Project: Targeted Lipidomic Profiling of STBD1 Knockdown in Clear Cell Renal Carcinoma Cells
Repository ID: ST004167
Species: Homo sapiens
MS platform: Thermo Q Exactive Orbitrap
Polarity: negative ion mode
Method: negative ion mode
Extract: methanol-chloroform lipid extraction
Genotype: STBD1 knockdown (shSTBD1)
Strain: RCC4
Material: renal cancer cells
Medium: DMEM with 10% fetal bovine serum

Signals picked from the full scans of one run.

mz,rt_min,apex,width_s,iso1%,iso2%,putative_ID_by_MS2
788.5246,8.45,1.8e6,8,53,15,
786.5297,8.45,1.3e6,23,-,-,PS 36:2; C42H78NO10P [M-H]-
810.5293,8.45,6.2e5,10,41,-,
856.5115,8.45,2.3e5,11,-,-,
920.5644,8.45,2.0e5,11,55,-,
852.5764,8.48,2.0e6,11,44,15,PC 38:5; C46H82NO8P [M+HCOO]-
744.5635,8.50,3.5e7,6,46,12,C41H78NO10-
734.5346,8.50,5.8e6,6,42,33,
580.4949,8.50,4.0e6,6,40,7,C35H66NO5-
812.5510,8.50,3.1e6,8,41,12,
698.5577,8.50,1.8e6,6,43,-,
761.5533,8.50,1.8e6,6,48,16,
858.5411,8.50,1.3e6,6,45,20,
836.5442,8.50,8.0e5,11,42,11,PS 40:5; C46H80NO10P [M-H]-
570.4659,8.50,7.3e5,8,41,28,
783.5736,8.50,6.4e5,6,39,-,
880.5392,8.50,3.5e5,8,63,-,
597.4855,8.50,3.3e5,6,44,-,
694.4723,8.50,3.1e5,6,-,-,
1420.0621,8.50,3.0e5,6,88,-,
778.4844,8.50,1.9e5,5,59,105,
746.5148,8.53,1.7e6,10,-,-,
908.6322,8.53,7.2e5,8,56,-,C47H90NO15-
749.5815,8.56,5.6e6,10,45,11,SM 34:0;O2; C39H81N2O6P [M+HCOO]-
817.5693,8.56,6.0e5,10,51,-,
878.5919,8.56,5.1e5,11,62,-,PC 40:6; C48H84NO8P [M+HCOO]-
773.5343,8.56,4.0e5,11,51,-,PG 36:2; C42H79O10P [M-H]-
689.5599,8.56,2.4e5,6,36,-,
802.5608,8.58,7.9e6,19,49,13,PC 34:2; C42H80NO8P [M+HCOO]-
834.5659,8.58,2.3e5,10,43,-,
792.5320,8.58,1.9e5,10,-,-,
688.4925,8.61,1.1e6,10,46,9,
870.5479,8.61,9.0e5,18,48,15,
787.5322,8.61,6.0e5,21,-,-,
938.5362,8.61,3.5e5,13,49,20,
722.5129,8.64,1.0e6,10,47,11,C41H74NO7P [M-H]-
887.5660,8.67,5.7e6,7,49,16,
738.5084,8.67,1.4e6,8,52,11,PE 36:4; C41H74NO8P [M-H]-
955.5540,8.67,5.2e5,7,47,15,C48H85NaO15P-
849.5500,8.67,4.7e5,8,52,-,PI 35:1; C44H83O13P [M-H]-
806.4966,8.67,2.1e5,8,48,-,
828.5766,8.69,4.5e6,15,51,15,
896.5636,8.69,5.4e5,11,56,16,
875.5657,8.69,3.2e5,11,48,-,PI 37:2; C46H85O13P [M-H]-
964.5505,8.69,2.3e5,11,57,-,
770.5790,8.69,2.3e5,6,41,-,C43H80NO10-
775.5500,8.72,1.1e6,11,-,-,
761.5830,8.72,1.9e5,10,67,26,
714.5083,8.75,2.3e6,10,45,11,
556.4948,8.75,4.8e5,7,37,-,C33H66NO5-
782.4959,8.75,2.8e5,10,51,12,
900.4985,8.75,2.2e5,8,52,-,
764.5222,8.77,4.0e6,8,51,12,PE 38:5; C43H76NO8P [M-H]-
836.5807,8.77,6.4e5,10,56,-,
832.5101,8.77,5.5e5,8,44,-,
801.5669,8.77,2.4e5,8,-,-,PG 38:2; C44H83O10P [M-H]-
790.5361,8.80,5.9e5,5,53,-,PE 40:6; C45H78NO8P [M-H]-
1174.7636,8.80,2.2e5,7,-,-,
862.5971,8.83,1.9e5,11,-,-,
1001.5666,8.83,1.8e5,18,47,-,
797.6046,8.85,3.8e7,9,44,12,
796.5986,8.85,2.3e6,9,-,-,
865.5919,8.85,2.0e6,14,47,16,
1175.7758,8.85,8.9e5,8,68,34,
1550.2110,8.85,7.1e5,8,62,40,
933.5791,8.85,5.3e5,16,46,15,
787.5756,8.85,5.2e5,11,-,-,
737.5835,8.85,4.7e5,9,44,20,
1618.1975,8.85,3.1e5,8,93,26,
789.5736,8.85,1.9e5,13,-,-,
1178.1919,8.85,1.9e5,5,-,-,
574.9245,8.85,1.8e5,6,-,-,
746.5134,8.88,1.1e7,8,46,11,
814.5011,8.88,6.1e5,8,58,-,
575.4912,8.88,5.0e5,8,-,-,
1068.0595,8.88,4.9e5,8,63,-,
1277.0525,8.88,3.7e5,6,-,-,
575.5763,8.88,3.4e5,6,-,-,
434.7825,8.88,3.1e5,8,-,-,
1499.1176,8.88,2.3e5,6,95,-,
664.4272,8.88,1.8e5,10,-,-,
575.5387,8.91,7.5e7,8,38,7,
565.5099,8.91,7.8e6,10,32,33,
574.5327,8.91,4.9e6,8,-,-,
529.5328,8.91,2.1e6,8,34,-,
643.5263,8.91,6.5e5,10,42,-,
614.5498,8.91,5.8e5,10,38,-,
674.4549,8.91,4.9e5,8,38,-,
810.5657,8.91,2.3e5,11,70,-,
619.5650,8.91,2.1e5,10,50,-,
617.5491,8.91,1.8e5,8,54,-,
746.5791,8.93,6.0e6,8,45,13,
790.5617,8.93,2.5e6,11,51,11,
592.5290,8.93,1.7e6,10,38,8,
568.4942,8.93,7.7e5,8,48,-,
564.5034,8.93,6.6e5,8,-,-,
812.5449,8.93,6.4e5,11,62,-,
689.5168,8.93,6.0e5,8,54,12,
700.5733,8.93,3.1e5,5,-,-,
609.4588,8.93,2.6e5,10,-,-,
